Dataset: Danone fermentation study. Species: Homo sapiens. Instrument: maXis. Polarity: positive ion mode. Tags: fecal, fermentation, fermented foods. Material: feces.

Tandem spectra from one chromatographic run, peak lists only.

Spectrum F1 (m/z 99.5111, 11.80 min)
{(79.000,174);(87.005,999);(96.009,513)}

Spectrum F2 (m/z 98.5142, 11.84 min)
{(80.048,128);(80.973,112);(87.005,731);(90.946,134);(96.009,999)}

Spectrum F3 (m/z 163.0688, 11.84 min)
{(105.031,999);(117.981,109);(121.958,105);(127.032,101);(137.093,69);(139.977,189)}

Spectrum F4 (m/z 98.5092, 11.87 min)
{(87.003,999);(96.006,640)}

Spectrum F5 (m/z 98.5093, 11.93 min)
{(87.006,500);(96.012,999)}

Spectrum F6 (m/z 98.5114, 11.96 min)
{(80.962,137);(87.003,999);(90.951,187);(96.008,755)}

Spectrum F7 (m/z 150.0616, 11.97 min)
{(90.976,54);(105.011,141);(105.033,791);(127.995,97);(128.947,77);(132.004,101);(137.933,84);(146.028,74);(150.063,999)}

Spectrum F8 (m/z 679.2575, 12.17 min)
{(163.072,45);(337.105,380);(338.111,61);(342.055,55);(365.137,999);(366.076,42);(366.141,216);(541.633,42);(627.808,42);(644.192,52)}

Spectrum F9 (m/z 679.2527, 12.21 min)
{(149.057,56);(337.106,370);(365.093,110);(365.136,999);(366.140,318);(409.809,60);(431.201,53);(539.336,53);(561.956,50);(617.523,67)}

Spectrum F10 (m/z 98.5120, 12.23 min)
{(77.995,114);(87.004,999);(90.953,194);(92.950,87);(96.008,589);(97.008,106)}

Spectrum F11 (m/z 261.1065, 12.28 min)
{(138.079,52);(145.097,43);(154.936,63);(207.140,38);(216.969,52);(247.099,52);(254.960,50);(255.080,47);(258.920,77);(261.109,999)}

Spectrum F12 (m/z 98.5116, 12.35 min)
{(78.000,241);(86.004,86);(87.006,486);(91.924,76);(96.010,999);(97.008,298)}

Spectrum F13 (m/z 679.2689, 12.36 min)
{(337.074,78);(337.102,433);(338.112,112);(339.112,76);(365.084,62);(365.132,999);(366.140,102);(420.365,62);(511.096,86);(634.638,72)}

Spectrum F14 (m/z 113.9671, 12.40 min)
{(90.947,999);(96.000,62);(100.030,70);(100.944,149);(108.958,136)}

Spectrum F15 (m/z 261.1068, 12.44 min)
{(114.934,99);(115.957,67);(188.925,70);(208.971,86);(233.029,51);(234.941,109);(261.108,999)}

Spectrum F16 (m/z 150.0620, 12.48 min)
{(105.033,876);(106.039,65);(107.044,109);(128.019,65);(131.004,101);(131.973,90);(138.979,137);(141.994,62);(146.021,83);(150.063,999)}

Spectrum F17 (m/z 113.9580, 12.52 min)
{(90.948,999);(100.944,175);(108.960,331)}

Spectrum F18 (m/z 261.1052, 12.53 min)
{(82.064,62);(105.036,153);(150.989,67);(178.921,115);(178.953,78);(215.039,58);(220.023,53);(220.098,49);(239.962,87);(261.108,999)}

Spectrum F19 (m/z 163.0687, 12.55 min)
{(77.036,130);(105.035,999);(105.093,54);(116.969,57)}

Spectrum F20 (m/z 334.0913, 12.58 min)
{(105.034,71);(113.129,20);(135.123,22);(149.059,999);(150.064,167);(233.076,41);(250.884,34);(315.901,30);(330.850,60);(334.087,23)}

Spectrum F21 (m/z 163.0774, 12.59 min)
{(85.031,38);(95.046,46);(105.034,270);(117.980,40);(119.051,36);(140.030,38);(163.076,999)}

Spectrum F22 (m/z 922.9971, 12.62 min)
{(247.934,241);(319.936,115);(321.929,303);(433.945,105);(453.948,112);(565.963,311);(677.977,547);(678.969,105);(789.993,999);(790.993,226)}

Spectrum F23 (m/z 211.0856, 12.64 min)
{(84.959,61);(105.033,378);(135.115,41);(148.993,48);(149.060,999);(150.063,95);(163.075,50);(179.040,48);(186.943,38);(188.922,60)}

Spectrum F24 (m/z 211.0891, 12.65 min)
{(84.954,31);(95.052,32);(95.087,31);(105.034,516);(115.994,49);(146.978,52);(149.059,999);(150.064,224);(168.011,31);(188.923,31)}

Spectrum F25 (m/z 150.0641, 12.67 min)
{(77.038,57);(97.959,47);(104.010,54);(105.033,999);(106.035,81);(122.015,94);(126.972,136);(132.000,113);(140.948,47);(150.060,464)}

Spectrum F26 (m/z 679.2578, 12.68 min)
{(253.011,42);(337.104,446);(338.106,113);(365.136,999);(366.143,166);(393.000,47);(409.932,59);(468.019,52);(625.905,48);(673.866,45)}

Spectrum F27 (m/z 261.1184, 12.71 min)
{(87.045,500);(105.032,477);(106.038,454);(136.930,500);(235.927,386);(235.955,727);(236.918,500);(249.048,999);(259.109,681)}

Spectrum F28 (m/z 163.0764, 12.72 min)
{(105.034,447);(106.032,72);(116.042,77);(117.981,91);(127.035,83);(139.986,113);(146.937,55);(163.075,999)}

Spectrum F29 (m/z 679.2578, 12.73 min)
{(337.105,620);(356.228,46);(365.096,64);(365.138,999);(366.139,178);(387.200,48);(606.924,42);(623.252,45);(637.552,56);(651.532,48)}

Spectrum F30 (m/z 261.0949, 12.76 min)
{(84.960,999);(163.080,793);(185.154,470);(193.010,705);(196.921,647);(209.033,882);(215.022,911);(237.949,676);(243.230,558)}

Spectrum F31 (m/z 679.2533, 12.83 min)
{(233.081,46);(337.103,245);(338.115,48);(363.005,45);(365.099,55);(365.137,999);(366.140,140);(367.140,58);(489.831,38);(532.440,49)}

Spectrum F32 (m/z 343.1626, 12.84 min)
{(105.034,222);(106.041,28);(149.055,26);(160.922,21);(163.075,999);(164.080,144);(259.236,35);(270.932,28);(297.173,26);(321.900,23)}

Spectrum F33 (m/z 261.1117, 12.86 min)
{(105.032,83);(106.035,60);(115.967,72);(172.952,52);(178.021,86);(192.979,57);(204.868,57);(211.009,80);(239.039,57);(261.109,999)}

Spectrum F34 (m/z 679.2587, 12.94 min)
{(105.041,48);(337.103,530);(338.076,51);(338.114,128);(360.943,43);(365.136,999);(366.139,228);(369.089,41);(521.807,45);(583.857,51)}

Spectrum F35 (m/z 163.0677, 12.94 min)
{(102.928,94);(105.034,999);(116.969,106);(117.976,121);(135.010,78);(139.980,141);(145.927,117)}

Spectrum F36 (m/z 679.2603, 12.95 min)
{(336.869,41);(337.062,48);(337.105,487);(338.107,158);(339.118,69);(365.139,999);(366.138,211);(439.868,42);(571.000,36);(572.509,45)}

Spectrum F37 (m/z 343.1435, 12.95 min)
{(95.047,32);(105.034,291);(106.037,34);(163.076,999);(164.081,117);(209.145,31);(246.984,29);(256.948,31);(283.012,39);(321.997,49)}

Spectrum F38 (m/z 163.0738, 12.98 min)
{(77.974,78);(105.032,299);(106.042,57);(107.038,63);(119.047,102);(163.076,999)}

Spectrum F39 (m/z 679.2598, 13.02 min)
{(179.060,29);(336.776,33);(337.105,412);(338.107,151);(365.136,999);(365.862,31);(366.139,138);(611.554,33);(617.947,32);(634.939,33)}
